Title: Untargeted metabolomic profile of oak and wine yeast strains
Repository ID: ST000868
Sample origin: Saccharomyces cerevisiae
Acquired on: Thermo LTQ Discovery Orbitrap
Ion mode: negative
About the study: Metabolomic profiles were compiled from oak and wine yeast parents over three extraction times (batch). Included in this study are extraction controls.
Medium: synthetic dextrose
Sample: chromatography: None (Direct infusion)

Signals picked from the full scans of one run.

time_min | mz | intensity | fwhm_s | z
0.03 | 326.616 | 2.0e5 | 2 | -
0.04 | 163.954 | 1.0e5 | 2 | -
0.04 | 163.967 | 7.6e4 | 8 | -
0.04 | 72.871 | 6.0e4 | 8 | -
0.04 | 72.873 | 5.3e4 | 6 | -
0.04 | 72.892 | 4.9e4 | 3 | -
0.05 | 655.977 | 3.8e5 | 3 | -
0.05 | 163.970 | 9.3e4 | 9 | -
0.05 | 164.007 | 9.1e4 | 3 | -
0.05 | 163.987 | 7.4e4 | 3 | -
0.05 | 163.962 | 7.0e4 | 8 | -
0.05 | 72.879 | 6.0e4 | 7 | -
0.05 | 72.882 | 4.7e4 | 9 | -
0.05 | 72.891 | 4.6e4 | 5 | -
0.05 | 164.028 | 4.1e4 | 4 | -
0.05 | 163.983 | 7.7e4 | 4 | -
0.05 | 164.014 | 6.7e4 | 3 | -
0.05 | 72.888 | 5.1e4 | 5 | -
0.05 | 72.904 | 4.2e4 | 5 | -
0.05 | 72.908 | 4.1e4 | 4 | -
0.05 | 164.051 | 3.4e4 | 4 | -
0.06 | 655.680 | 4.0e5 | 6 | 3
0.06 | 163.920 | 1.4e5 | 3 | -
0.06 | 157.123 | 2.6e4 | 3 | -
0.07 | 655.519 | 4.7e5 | 4 | -
0.08 | 96.960 | 6.0e6 | 1 | -
0.08 | 338.989 | 7.1e4 | 4 | -
0.09 | 655.485 | 2.8e5 | 7 | -
0.09 | 655.300 | 1.5e5 | 3 | -
0.09 | 656.114 | 1.1e5 | 3 | -
0.09 | 314.864 | 9.2e4 | 2 | -
0.09 | 369.039 | 6.1e4 | 4 | -
0.09 | 404.044 | 5.0e4 | 8 | -
0.10 | 306.076 | 1.1e5 | 12 | -
0.10 | 699.684 | 4.3e4 | 3 | -
0.10 | 356.988 | 3.4e4 | 3 | -
0.10 | 72.916 | 2.0e4 | 6 | -
0.11 | 655.928 | 2.2e5 | 3 | -
0.11 | 656.049 | 8.4e4 | 4 | -
0.11 | 326.624 | 7.3e4 | 4 | -
0.11 | 72.875 | 4.3e4 | 7 | -
0.11 | 72.819 | 3.3e4 | 9 | -
0.12 | 655.588 | 4.4e5 | 9 | -
0.12 | 163.913 | 9.7e4 | 4 | -
0.12 | 259.022 | 9.1e4 | 6 | -
0.12 | 163.943 | 6.6e4 | 7 | -
0.12 | 72.864 | 5.8e4 | 9 | -
0.12 | 195.524 | 4.1e4 | 4 | -
0.12 | 143.108 | 3.6e4 | 15 | -
0.13 | 96.960 | 1.1e7 | 5 | -
0.13 | 98.956 | 4.2e5 | 9 | -
0.13 | 421.226 | 3.4e5 | 8 | 1
0.13 | 655.783 | 3.4e5 | 6 | -
0.13 | 216.909 | 3.0e5 | 9 | -
0.13 | 330.851 | 2.2e5 | 6 | -
0.13 | 326.617 | 2.1e5 | 2 | -
0.13 | 119.035 | 1.4e5 | 13 | -
0.13 | 91.040 | 1.2e5 | 9 | -
0.13 | 352.833 | 1.1e5 | 6 | -
0.13 | 171.139 | 9.5e4 | 6 | -
0.13 | 311.168 | 9.2e4 | 6 | -
0.13 | 102.056 | 8.6e4 | 10 | -
0.13 | 98.965 | 8.2e4 | 8 | -
0.13 | 325.184 | 7.6e4 | 8 | -
0.13 | 271.228 | 6.8e4 | 9 | -
0.13 | 253.217 | 6.7e4 | 8 | -
0.13 | 265.148 | 5.8e4 | 8 | -
0.13 | 72.871 | 5.4e4 | 8 | -
0.13 | 81.954 | 4.1e4 | 5 | -
0.13 | 195.512 | 3.2e4 | 6 | -
0.14 | 194.928 | 2.4e6 | 7 | -
0.14 | 79.958 | 1.2e6 | 7 | -
0.14 | 227.202 | 8.4e5 | 8 | 1
0.14 | 655.407 | 5.7e5 | 4 | -
0.14 | 655.189 | 2.3e5 | 2 | -
0.14 | 655.277 | 1.9e5 | 3 | -
0.14 | 196.923 | 1.7e5 | 6 | -
0.14 | 163.852 | 9.5e4 | 7 | -
0.14 | 72.830 | 9.1e4 | 5 | -
0.14 | 281.248 | 8.5e4 | 8 | -
0.14 | 163.794 | 8.0e4 | 2 | -
0.14 | 466.774 | 7.7e4 | 6 | -
0.14 | 195.927 | 6.3e4 | 3 | -
0.14 | 428.818 | 4.3e4 | 4 | -
0.14 | 326.659 | 3.3e4 | 2 | -
0.14 | 72.860 | 6.2e4 | 3 | -
0.14 | 215.033 | 4.2e4 | 10 | -
0.14 | 297.153 | 4.0e4 | 8 | -
0.14 | 88.041 | 4.0e4 | 9 | -
0.15 | 234.883 | 8.2e4 | 10 | -
0.15 | 97.960 | 6.8e4 | 8 | -
0.15 | 116.072 | 5.4e4 | 11 | -
0.15 | 72.880 | 5.0e4 | 8 | -
0.16 | 368.807 | 3.8e5 | 8 | -
0.16 | 89.025 | 3.5e5 | 13 | -
0.16 | 655.807 | 3.2e5 | 2 | -
0.16 | 113.025 | 3.0e5 | 21 | -
0.16 | 131.083 | 1.1e5 | 22 | -
0.16 | 504.729 | 9.1e4 | 6 | -
0.16 | 370.804 | 7.0e4 | 7 | -
0.16 | 163.931 | 6.9e4 | 8 | -
0.17 | 232.883 | 2.1e6 | 8 | -
0.17 | 655.572 | 4.8e5 | 9 | 3
0.17 | 71.014 | 2.3e5 | 14 | -
0.17 | 326.609 | 2.0e5 | 8 | -
0.17 | 234.878 | 1.1e5 | 8 | -
0.17 | 163.867 | 1.0e5 | 2 | -
0.17 | 87.009 | 9.8e4 | 4 | -
0.17 | 163.891 | 9.5e4 | 5 | -
0.17 | 679.673 | 6.1e4 | 5 | -
0.17 | 199.171 | 5.8e4 | 8 | -
0.17 | 272.056 | 5.6e4 | 6 | -
0.17 | 679.647 | 5.0e4 | 4 | -
0.17 | 72.803 | 4.3e4 | 8 | -
0.17 | 233.883 | 3.8e4 | 5 | -
0.17 | 196.932 | 3.7e4 | 7 | -
0.17 | 488.755 | 3.4e4 | 4 | -
0.18 | 655.615 | 2.9e5 | 3 | -
0.18 | 655.988 | 1.2e5 | 3 | -
0.18 | 656.153 | 7.0e4 | 4 | -
0.18 | 299.259 | 4.4e4 | 13 | -
0.18 | 196.249 | 2.4e4 | 3 | -
0.18 | 163.736 | 2.5e4 | 3 | -
0.19 | 96.960 | 7.7e6 | 5 | -
0.19 | 194.937 | 4.9e5 | 7 | -
0.19 | 655.366 | 3.5e5 | 6 | -
0.19 | 163.834 | 1.1e5 | 5 | -
0.19 | 270.839 | 8.9e4 | 8 | -
0.19 | 163.813 | 8.8e4 | 7 | -
0.19 | 163.759 | 7.8e4 | 4 | -
0.19 | 163.825 | 6.4e4 | 10 | -
0.19 | 72.814 | 6.1e4 | 3 | -
0.19 | 72.810 | 5.4e4 | 11 | -
0.19 | 72.781 | 4.8e4 | 3 | -
0.19 | 72.797 | 4.4e4 | 6 | -
0.19 | 72.808 | 4.3e4 | 3 | -
0.19 | 406.763 | 3.6e4 | 4 | -
0.20 | 277.023 | 4.0e5 | 7 | -
0.20 | 655.143 | 2.8e5 | 4 | -
0.20 | 78.959 | 1.3e5 | 11 | -
0.20 | 224.948 | 1.0e5 | 10 | -
0.20 | 163.765 | 7.5e4 | 2 | -
0.20 | 163.803 | 7.0e4 | 3 | -
0.20 | 72.766 | 6.9e4 | 3 | -
0.20 | 163.772 | 5.5e4 | 8 | -
0.20 | 72.772 | 5.2e4 | 3 | -
0.20 | 72.785 | 5.0e4 | 5 | -
0.20 | 326.576 | 4.8e4 | 4 | -
0.20 | 130.088 | 4.3e4 | 11 | -
0.20 | 654.484 | 4.0e4 | 3 | -
0.20 | 178.963 | 3.6e4 | 6 | -
0.20 | 72.791 | 3.5e4 | 9 | -
0.20 | 118.051 | 3.2e4 | 10 | -
0.21 | 655.432 | 2.7e5 | 4 | -
0.21 | 655.220 | 2.5e5 | 6 | -
0.21 | 495.042 | 1.5e5 | 11 | -
0.21 | 314.979 | 1.5e5 | 14 | -
0.21 | 450.902 | 1.3e5 | 7 | -
0.21 | 206.937 | 7.9e4 | 11 | -
0.21 | 163.720 | 7.2e4 | 3 | -
0.21 | 254.958 | 7.2e4 | 13 | -
0.21 | 163.780 | 6.4e4 | 5 | -
0.21 | 72.812 | 5.9e4 | 8 | -
0.21 | 163.854 | 5.5e4 | 4 | -
0.21 | 72.783 | 5.1e4 | 2 | -
0.21 | 163.790 | 5.0e4 | 13 | -
0.21 | 216.919 | 3.3e4 | 7 | -
0.21 | 72.777 | 3.2e4 | 4 | -
0.22 | 655.266 | 2.6e5 | 4 | -
0.22 | 655.160 | 2.3e5 | 5 | -
0.22 | 232.893 | 2.3e5 | 13 | -
0.22 | 163.820 | 9.7e4 | 3 | -
0.22 | 163.831 | 7.3e4 | 4 | -
0.22 | 72.807 | 7.1e4 | 6 | -
0.22 | 72.816 | 6.7e4 | 4 | -
0.22 | 654.781 | 5.0e4 | 3 | -
0.22 | 452.899 | 2.8e4 | 6 | -
0.22 | 655.513 | 3.9e5 | 3 | -
0.22 | 655.457 | 2.1e5 | 2 | -
0.22 | 163.871 | 1.1e5 | 12 | -
0.22 | 338.989 | 5.1e4 | 10 | -
0.22 | 319.925 | 4.2e4 | 2 | -
0.22 | 83.014 | 4.0e4 | 10 | -
0.23 | 655.540 | 3.9e5 | 4 | -
0.23 | 655.754 | 3.7e5 | 6 | -
0.23 | 174.089 | 9.5e4 | 15 | -
0.23 | 72.853 | 5.9e4 | 5 | -
0.23 | 280.985 | 4.5e4 | 8 | -
0.23 | 131.035 | 4.5e4 | 21 | -
0.23 | 72.855 | 4.4e4 | 5 | -
0.23 | 195.525 | 4.0e4 | 4 | -
0.23 | 127.052 | 3.1e4 | 13 | -
0.24 | 179.056 | 4.3e5 | 15 | -
0.24 | 277.033 | 3.0e5 | 7 | -
0.24 | 146.046 | 3.0e5 | 13 | -
0.24 | 134.916 | 1.4e5 | 16 | -
0.24 | 59.014 | 1.3e5 | 14 | -
0.24 | 168.991 | 1.0e5 | 7 | -
0.24 | 217.012 | 6.7e4 | 9 | -
0.24 | 232.902 | 3.9e4 | 6 | -
